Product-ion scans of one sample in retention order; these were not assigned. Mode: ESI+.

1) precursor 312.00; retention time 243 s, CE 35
- S [> 25 %]: 284.03, 246.06, 269.93, 248.05
- M [5–25 %]: 204.05, 206.07, 247.10, 211.13
- W [≤ 5 %]: 177.08, 210.06, 249.15, 242.05, 179.05

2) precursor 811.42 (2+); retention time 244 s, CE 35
- S [> 25 %]: 736.76, 680.29, 737.39
- M [5–25 %]: 788.57, 1165.57, 722.90, 666.43, 793.62, 1164.62, 681.05, 1222.57, 1066.36, 1166.53
- W [≤ 5 %]: 1221.53, 1065.38, 728.37, 738.01, 802.57, 994.46, 995.54

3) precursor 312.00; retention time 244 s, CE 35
- S [> 25 %]: 284.03, 246.05, 269.93, 248.08
- M [5–25 %]: 203.94, 205.99, 247.11, 177.06, 211.12
- W [≤ 5 %]: 210.08, 208.19

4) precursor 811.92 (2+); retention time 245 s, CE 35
- S [> 25 %]: 737.49, 680.92, 736.74
- M [5–25 %]: 680.19, 788.84, 794.28, 1166.60, 666.81, 1165.57, 723.50, 1223.55, 728.63, 1067.44
- W [≤ 5 %]: 1164.49, 666.02, 1066.50, 802.33, 789.51, 1065.72, 996.57, 722.71

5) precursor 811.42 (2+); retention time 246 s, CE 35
- S [> 25 %]: 736.91, 680.48
- M [5–25 %]: 1165.51, 722.97, 788.35, 666.21, 793.60, 1222.42, 679.83, 1164.52, 788.98, 1066.46
- W [≤ 5 %]: 1166.51, 802.04, 727.96, 1065.52, 737.85, 995.42, 666.88

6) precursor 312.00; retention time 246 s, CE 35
- S [> 25 %]: 283.95, 246.00, 269.93, 248.07
- M [5–25 %]: 204.11, 206.01, 247.10
- W [≤ 5 %]: 211.09, 249.12, 176.98, 210.15, 242.03

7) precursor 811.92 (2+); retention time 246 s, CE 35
- S [> 25 %]: 737.48, 680.97, 736.57, 788.87
- M [5–25 %]: 680.20, 723.25, 1165.73, 1166.57, 794.08, 667.11, 1164.76, 1223.58, 666.20, 728.54, 1066.48
- W [≤ 5 %]: 1222.66, 1067.44, 789.64, 308.28, 681.89

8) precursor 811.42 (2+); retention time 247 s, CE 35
- S [> 25 %]: 736.79, 680.24, 737.49, 788.55
- M [5–25 %]: 1165.50, 722.78, 666.27, 680.95, 793.67, 1164.47, 1066.49, 1166.44, 1222.54, 728.03, 802.27, 666.97, 723.43
- W [≤ 5 %]: 995.59, 1223.48, 1221.52, 1065.41, 994.63

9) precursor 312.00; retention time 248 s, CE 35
- S [> 25 %]: 283.99, 246.07, 269.91, 248.05
- M [5–25 %]: 204.04, 206.02, 247.09, 177.09, 211.20, 210.25
- W [≤ 5 %]: 249.10, 242.02

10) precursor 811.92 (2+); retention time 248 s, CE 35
- S [> 25 %]: 737.45, 680.73, 736.68
- M [5–25 %]: 788.98, 723.23, 679.98, 1166.55, 666.67, 1165.56, 794.17, 681.45, 1223.57, 728.61, 1067.44, 1164.50, 1066.44
- W [≤ 5 %]: 802.65, 1222.57

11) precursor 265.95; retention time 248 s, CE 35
- S [> 25 %]: 237.95, 201.93
- M [5–25 %]: 166.05, 173.97
- W [≤ 5 %]: 167.04

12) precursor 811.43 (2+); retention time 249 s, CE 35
- S [> 25 %]: 736.78, 680.23, 737.44
- M [5–25 %]: 788.47, 1165.54, 681.02, 666.27, 722.74, 793.58, 1222.53, 728.06, 1066.47, 1164.49, 1166.50, 995.42
- W [≤ 5 %]: 667.02, 723.54, 802.16, 794.29, 994.41, 1065.39

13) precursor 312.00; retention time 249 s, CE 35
- S [> 25 %]: 284.01, 246.01, 269.86, 248.06
- M [5–25 %]: 204.04, 247.11, 206.03, 210.09, 211.16
- W [≤ 5 %]: 177.10, 241.99, 179.04

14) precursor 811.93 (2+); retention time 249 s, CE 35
- S [> 25 %]: 737.50, 680.92, 736.77, 680.14
- M [5–25 %]: 723.27, 788.85, 794.16, 1166.52, 666.83, 1165.52, 789.60, 1223.53, 1067.45, 738.39, 1164.50, 1066.50, 728.62, 666.11
- W [≤ 5 %]: 724.12, 802.75, 1167.59, 995.44

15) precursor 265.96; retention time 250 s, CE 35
- S [> 25 %]: 237.99, 201.96
- M [5–25 %]: 166.02, 174.00, 167.13

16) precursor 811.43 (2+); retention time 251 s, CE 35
- S [> 25 %]: 736.77, 680.24, 737.53
- M [5–25 %]: 788.44, 1165.54, 793.58, 680.97, 666.28, 722.73, 1164.66, 728.15, 1166.53, 1066.48, 1222.57, 723.58
- W [≤ 5 %]: 802.20, 666.90, 1221.40, 789.41, 994.53, 794.48

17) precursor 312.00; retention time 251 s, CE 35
- S [> 25 %]: 284.09, 246.06, 269.99, 248.08
- M [5–25 %]: 204.05, 247.12, 205.96, 177.08, 210.28
- W [≤ 5 %]: 211.22, 209.23, 249.14

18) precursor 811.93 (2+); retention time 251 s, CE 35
- S [> 25 %]: 737.11, 680.29, 680.97
- M [5–25 %]: 788.99, 737.94, 666.88, 1166.42, 794.12, 723.13, 1165.44, 1223.59, 728.53, 1067.53
- W [≤ 5 %]: 802.44, 1222.48, 1164.39, 1066.43, 665.83, 794.93

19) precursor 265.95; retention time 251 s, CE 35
- S [> 25 %]: 237.93, 202.05
- M [5–25 %]: 165.98, 167.05, 174.04

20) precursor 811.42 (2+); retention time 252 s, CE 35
- S [> 25 %]: 736.78, 680.36, 737.55
- M [5–25 %]: 788.44, 1165.48, 666.42, 793.67, 1164.57, 722.75, 1066.51, 1222.52, 1166.45, 723.45, 1065.55
- W [≤ 5 %]: 995.45, 727.99, 1221.54, 994.35, 681.52

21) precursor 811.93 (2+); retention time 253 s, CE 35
- S [> 25 %]: 737.47, 736.65, 681.12, 680.36
- M [5–25 %]: 788.99, 1166.50, 723.53, 794.17, 667.02, 1165.54, 666.18, 1223.48, 1222.53
- W [≤ 5 %]: 802.73, 1066.48, 728.45, 1067.43, 722.54, 1164.56, 738.48

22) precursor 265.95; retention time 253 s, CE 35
- S [> 25 %]: 237.94, 201.99
- M [5–25 %]: 166.06, 167.06, 173.94
- W [≤ 5 %]: 222.96

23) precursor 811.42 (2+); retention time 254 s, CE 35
- S [> 25 %]: 736.78, 680.27, 737.55
- M [5–25 %]: 788.56, 1165.52, 681.01, 722.79, 666.20, 728.21, 1222.51, 793.66, 1164.45, 1166.50, 1066.42, 1065.43, 723.50
- W [≤ 5 %]: 802.24, 667.05, 1223.53

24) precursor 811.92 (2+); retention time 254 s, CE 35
- S [> 25 %]: 737.55, 736.89, 680.96, 788.96, 680.16
- M [5–25 %]: 723.48, 1166.49, 666.88, 1165.57, 794.50, 1164.69, 1067.59, 1223.55, 793.90, 1066.51, 666.15, 802.55, 1167.55
- W [≤ 5 %]: 728.58, 1065.46, 722.72, 738.45

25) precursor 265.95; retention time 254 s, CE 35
- S [> 25 %]: 237.98, 202.01
- M [5–25 %]: 166.09, 167.01, 174.11
- W [≤ 5 %]: 223.01

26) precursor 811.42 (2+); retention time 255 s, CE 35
- S [> 25 %]: 736.76, 680.51, 737.41
- M [5–25 %]: 1165.54, 788.26, 723.06, 793.63, 666.60, 679.79, 788.90, 1222.52, 1164.49, 1066.48, 1166.50, 802.02
- W [≤ 5 %]: 1221.54, 308.23, 1223.54, 995.53, 727.73, 1065.41, 665.97

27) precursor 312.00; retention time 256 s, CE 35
- S [> 25 %]: 283.96, 246.01, 269.89, 248.07
- M [5–25 %]: 203.98, 247.12, 206.00, 177.04, 211.19
- W [≤ 5 %]: 210.08, 242.00

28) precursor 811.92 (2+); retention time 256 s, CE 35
- S [> 25 %]: 737.48, 681.00, 736.61, 788.97
- M [5–25 %]: 680.25, 1166.52, 723.26, 794.16, 1165.48, 666.18, 666.98, 1223.53, 802.52, 1067.53
- W [≤ 5 %]: 1066.46, 1164.49, 995.44, 728.83, 1222.49, 682.02, 1065.47, 996.41

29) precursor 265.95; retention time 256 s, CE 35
- S [> 25 %]: 237.98, 202.01
- M [5–25 %]: 166.03, 167.12, 173.97

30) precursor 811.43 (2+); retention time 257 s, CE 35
- S [> 25 %]: 736.79, 680.29, 737.49
- M [5–25 %]: 788.31, 1165.51, 666.20, 681.06, 722.78, 793.65, 1164.74, 1222.54, 788.98, 666.91, 802.17, 1066.46
- W [≤ 5 %]: 1166.55, 1223.47, 727.88, 995.39, 794.61, 723.43

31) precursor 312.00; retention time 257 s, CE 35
- S [> 25 %]: 284.06, 246.04, 269.99, 248.06
- M [5–25 %]: 203.98, 247.07, 206.01, 211.03
- W [≤ 5 %]: 177.03, 210.13, 249.13

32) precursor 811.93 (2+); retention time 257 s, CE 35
- S [> 25 %]: 737.55, 736.91, 680.97, 680.20, 788.97
- M [5–25 %]: 1166.50, 1165.55, 723.51, 794.14, 666.84, 666.19, 1223.60, 1066.48, 728.48, 1067.45, 802.49, 1222.70, 722.72, 1164.49
- W [≤ 5 %]: 738.47, 795.02, 1167.53

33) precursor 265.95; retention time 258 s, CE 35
- S [> 25 %]: 238.01, 201.99
- M [5–25 %]: 166.03, 174.07, 167.03

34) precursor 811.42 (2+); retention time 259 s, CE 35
- S [> 25 %]: 736.77, 680.26, 737.46
- M [5–25 %]: 1165.49, 788.32, 681.03, 666.51, 794.02, 728.22, 722.74, 788.99, 1222.60, 1066.50, 1221.84, 1164.40, 1166.52, 1065.47, 995.39
- W [≤ 5 %]: 802.09, 793.27, 723.52, 994.32

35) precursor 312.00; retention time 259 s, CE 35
- S [> 25 %]: 283.94, 246.02, 269.87, 248.05
- M [5–25 %]: 203.95, 247.08, 206.00, 211.12
- W [≤ 5 %]: 176.99, 210.10, 241.98

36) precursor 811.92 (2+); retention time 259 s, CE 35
- S [> 25 %]: 737.14, 680.90
- M [5–25 %]: 737.93, 788.93, 680.13, 1166.45, 667.06, 723.61, 1165.52, 1223.63, 794.48, 1164.50, 666.14, 793.78, 1067.48, 722.78
- W [≤ 5 %]: 1066.49, 802.59, 1222.47, 1167.48

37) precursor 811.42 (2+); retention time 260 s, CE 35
- S [> 25 %]: 737.05, 680.61
- M [5–25 %]: 788.51, 679.94, 1165.50, 736.34, 666.22, 722.98, 1066.50, 1222.37, 1164.48, 728.07, 1166.54, 794.08, 802.14
- W [≤ 5 %]: 666.96, 737.85, 793.31, 995.43

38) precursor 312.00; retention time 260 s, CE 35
- S [> 25 %]: 283.99, 246.02, 270.00, 248.03
- M [5–25 %]: 203.97, 247.12, 206.00, 211.16, 177.03
- W [≤ 5 %]: 210.09, 249.16, 242.06

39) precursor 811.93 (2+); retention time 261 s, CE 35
- S [> 25 %]: 737.45, 680.72, 736.70
- M [5–25 %]: 788.86, 1166.52, 723.51, 666.65, 794.13, 679.95, 1165.59, 681.43, 1223.60, 1067.47, 722.60, 738.36
- W [≤ 5 %]: 802.61, 1164.64, 1066.45, 789.59, 1222.60, 1167.53

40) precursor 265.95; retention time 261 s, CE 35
- S [> 25 %]: 237.96, 202.00
- M [5–25 %]: 166.02, 174.05, 167.08
- W [≤ 5 %]: 222.91

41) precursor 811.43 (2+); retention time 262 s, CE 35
- S [> 25 %]: 736.93, 680.35
- M [5–25 %]: 788.33, 1165.48, 722.97, 666.47, 793.67, 1166.45, 1164.46, 1222.55, 1066.42, 728.22
- W [≤ 5 %]: 737.97, 1065.44, 789.08, 681.44, 802.13, 1221.59, 994.42

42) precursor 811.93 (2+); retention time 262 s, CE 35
- S [> 25 %]: 737.44, 680.94, 736.67
- M [5–25 %]: 788.85, 680.19, 1166.55, 723.48, 1165.65, 667.00, 666.29, 794.54, 1223.47, 789.46, 1067.43, 1164.64, 793.80
- W [≤ 5 %]: 1066.47, 728.48, 1222.46, 802.55, 722.68, 1167.55

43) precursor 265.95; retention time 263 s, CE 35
- S [> 25 %]: 237.94, 201.93
- M [5–25 %]: 166.05, 174.07, 167.08
- W [≤ 5 %]: 222.91

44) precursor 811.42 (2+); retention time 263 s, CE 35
- S [> 25 %]: 737.09, 680.46
- M [5–25 %]: 736.46, 1165.58, 723.00, 788.29, 666.46, 679.79, 793.71, 728.05, 788.99, 1222.58, 1066.46, 1164.60
- W [≤ 5 %]: 1166.51, 681.41, 1221.72, 995.51, 1065.55

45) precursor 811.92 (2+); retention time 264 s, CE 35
- S [> 25 %]: 737.46, 680.65, 736.69, 788.98
- M [5–25 %]: 666.68, 681.36, 794.22, 1166.54, 723.48, 1165.57, 679.93, 1164.74, 802.64, 1223.53, 1066.49, 722.86, 1067.50
- W [≤ 5 %]: 1222.49, 728.24, 1167.58

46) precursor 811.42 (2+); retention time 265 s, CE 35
- S [> 25 %]: 736.92, 680.25
- M [5–25 %]: 788.50, 681.00, 1165.49, 666.49, 722.77, 794.07, 1164.54, 1066.50, 728.05, 1222.46, 802.23
- W [≤ 5 %]: 793.26, 1166.50, 737.89, 789.52, 723.46, 1065.37

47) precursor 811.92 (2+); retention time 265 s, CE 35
- S [> 25 %]: 737.53, 736.81, 680.98, 788.93
- M [5–25 %]: 680.16, 1166.55, 794.13, 1165.58, 723.60, 667.12, 666.34, 722.89, 1164.55, 802.61, 1223.48, 1066.50, 728.15, 1067.51
- W [≤ 5 %]: 1222.50, 729.00, 1167.61

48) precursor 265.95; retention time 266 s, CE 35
- S [> 25 %]: 237.96, 202.01
- M [5–25 %]: 166.04, 173.97, 167.12
- W [≤ 5 %]: 223.06

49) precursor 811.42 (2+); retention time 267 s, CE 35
- S [> 25 %]: 736.77, 680.23, 737.50
- M [5–25 %]: 788.29, 1165.55, 722.88, 680.99, 793.69, 666.62, 789.02, 1164.57, 1222.51, 1066.52, 1166.52
- W [≤ 5 %]: 665.85, 1065.48, 728.48, 1221.45, 727.79, 995.48, 723.68

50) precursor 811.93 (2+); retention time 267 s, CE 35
- S [> 25 %]: 737.43, 680.95, 736.69
- M [5–25 %]: 680.25, 788.98, 1166.44, 723.22, 794.18, 666.94, 1165.54, 1223.52, 1067.50, 666.14, 1164.48
- W [≤ 5 %]: 728.72, 1066.51, 802.61, 1222.57, 1167.50, 995.41

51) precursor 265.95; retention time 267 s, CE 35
- S [> 25 %]: 237.98, 201.99
- M [5–25 %]: 165.98, 173.97, 167.06

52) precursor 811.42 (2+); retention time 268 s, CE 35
- S [> 25 %]: 736.73, 680.26, 737.49
- M [5–25 %]: 788.50, 680.96, 1165.53, 722.72, 793.64, 666.43, 1222.54, 1164.54, 1166.57, 728.13
- W [≤ 5 %]: 1066.45, 801.94, 723.61, 1065.43, 1221.47, 1223.52, 994.36, 995.37

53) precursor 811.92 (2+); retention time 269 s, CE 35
- S [> 25 %]: 737.47, 680.93, 736.75, 789.11
- M [5–25 %]: 680.17, 1166.53, 723.58, 1165.56, 667.00, 794.15, 1164.52, 666.18, 722.78, 1223.50, 1222.54, 1066.49, 1067.51
- W [≤ 5 %]: 802.63, 1167.50, 738.53, 728.95, 728.14

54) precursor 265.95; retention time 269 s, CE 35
- S [> 25 %]: 237.96, 201.99
- M [5–25 %]: 165.97, 173.96, 167.08
- W [≤ 5 %]: 222.93

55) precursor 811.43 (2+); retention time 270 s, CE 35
- S [> 25 %]: 736.94, 680.39
- M [5–25 %]: 1165.52, 722.98, 788.29, 666.54, 793.63, 789.07, 1164.47, 1222.51, 1066.41
- W [≤ 5 %]: 1166.44, 728.25, 1065.36

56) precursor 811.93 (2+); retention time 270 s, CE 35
- S [> 25 %]: 737.50, 680.81, 736.79, 788.95
- M [5–25 %]: 1166.56, 723.30, 1165.58, 794.15, 666.68, 728.50, 1067.46, 1066.40, 1223.55, 1164.53, 802.53, 679.95, 1222.61, 665.73
- W [≤ 5 %]: 996.47, 1167.54, 738.41, 795.07

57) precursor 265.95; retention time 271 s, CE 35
- S [> 25 %]: 237.97, 202.01
- M [5–25 %]: 166.05, 173.99, 167.12
- W [≤ 5 %]: 138.05

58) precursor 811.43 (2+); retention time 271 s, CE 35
- S [> 25 %]: 736.73, 680.16, 737.44
- M [5–25 %]: 681.07, 1165.51, 722.74, 788.33, 1222.52, 789.05, 1066.46, 666.48, 793.72, 1164.46, 1166.48, 723.58, 1065.47, 728.19
- W [≤ 5 %]: 995.53, 1221.56, 994.50, 671.62, 456.23

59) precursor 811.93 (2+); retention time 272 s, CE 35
- S [> 25 %]: 737.46, 681.07, 736.64, 680.33
- M [5–25 %]: 788.99, 1166.44, 723.45, 667.04, 1165.50, 793.97, 728.69, 1164.49, 1223.53, 666.14, 1066.41, 794.64
- W [≤ 5 %]: 802.60, 1222.63, 1067.41, 722.59

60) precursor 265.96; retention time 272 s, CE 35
- S [> 25 %]: 237.98, 202.09
- M [5–25 %]: 166.04, 174.01, 167.12

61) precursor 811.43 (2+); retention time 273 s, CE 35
- S [> 25 %]: 736.79, 680.49, 737.46
- M [5–25 %]: 1165.52, 788.33, 722.86, 666.53, 793.53, 789.02, 679.88, 1164.48, 1066.49, 1222.56, 728.08, 1166.63
- W [≤ 5 %]: 1221.64, 995.45, 1065.44, 1223.55, 665.79, 723.48, 802.09

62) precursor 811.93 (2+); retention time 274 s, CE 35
- S [> 25 %]: 737.47, 680.94, 736.61
- M [5–25 %]: 789.03, 680.20, 1166.50, 794.27, 1165.54, 723.55, 667.05, 666.34, 1067.62, 1223.53, 722.87, 728.62, 1164.48, 1066.50
- W [≤ 5 %]: 1222.54, 738.45, 802.61, 995.46

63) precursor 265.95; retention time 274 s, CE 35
- S [> 25 %]: 237.97, 201.97
- M [5–25 %]: 166.04, 167.13, 174.12
- W [≤ 5 %]: 138.07

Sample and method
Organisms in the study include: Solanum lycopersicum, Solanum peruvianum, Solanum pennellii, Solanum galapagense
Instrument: LTQ-FT (Thermo Fisher Scientific)
Run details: tissue: fruit; cultivar: Furikoma; organism: Solanum lycopersicum
Title: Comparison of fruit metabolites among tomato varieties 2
